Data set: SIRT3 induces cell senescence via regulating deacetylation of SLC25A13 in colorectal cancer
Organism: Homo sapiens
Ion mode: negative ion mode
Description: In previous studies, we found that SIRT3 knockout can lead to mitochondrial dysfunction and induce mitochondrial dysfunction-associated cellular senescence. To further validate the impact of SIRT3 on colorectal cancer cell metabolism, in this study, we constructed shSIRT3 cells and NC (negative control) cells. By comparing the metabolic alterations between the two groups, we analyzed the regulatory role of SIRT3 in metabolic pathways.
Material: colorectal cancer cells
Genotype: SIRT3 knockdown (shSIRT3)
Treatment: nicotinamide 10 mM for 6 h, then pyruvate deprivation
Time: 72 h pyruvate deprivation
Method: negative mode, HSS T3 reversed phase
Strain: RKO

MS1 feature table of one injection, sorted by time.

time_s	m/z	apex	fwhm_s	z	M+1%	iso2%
112	669.044	2.8e5	9	-	-	-
112	323.002	2.5e5	9	-	-	-
112	136.861	2.4e5	5	-	-	-
112	383.977	2.3e5	21	-	-	-
112	323.217	2.0e5	11	-	-	-
112	323.064	1.7e5	9	-	-	-
113	132.866	7.1e5	10	-	-	-
113	195.809	6.1e5	9	-	-	-
113	684.028	5.0e5	8	-	-	-
113	421.944	4.0e5	10	-	-	-
113	290.872	2.5e5	11	-	-	-
113	386.024	1.9e5	15	-	-	-
113	467.949	1.8e5	9	-	-	-
114	215.867	2.8e5	12	-	-	-
114	129.974	2.3e5	16	-	-	-
114	227.959	2.2e5	10	-	-	-
114	258.915	2.1e5	9	-	-	-
114	431.947	1.8e5	10	-	-	-
114	430.040	1.8e5	16	-	-	-
115	90.026	2.2e6	9	-	-	-
115	121.028	1.5e6	106	1	10	-
115	131.033	1.0e6	245	-	-	-
115	146.026	7.3e5	18	-	-	-
115	288.876	3.5e5	10	-	-	-
115	341.038	2.8e5	18	-	-	-
115	185.992	2.8e5	19	-	-	-
115	355.017	2.1e5	14	-	-	-
115	163.023	2.1e5	6	-	-	-
115	83.023	2.1e5	12	-	-	-
115	660.120	2.0e5	9	-	-	-
115	98.954	1.8e5	9	-	-	-
116	153.029	6.9e5	20	-	-	-
116	174.039	5.7e5	20	-	-	-
116	306.250	4.1e5	9	-	-	-
116	417.952	2.6e5	14	-	-	-
116	683.021	2.6e5	12	-	-	-
116	85.028	2.3e5	9	-	-	-
116	524.937	2.2e5	17	-	-	-
116	457.972	2.1e5	8	-	-	-
116	164.010	1.9e5	7	-	-	-
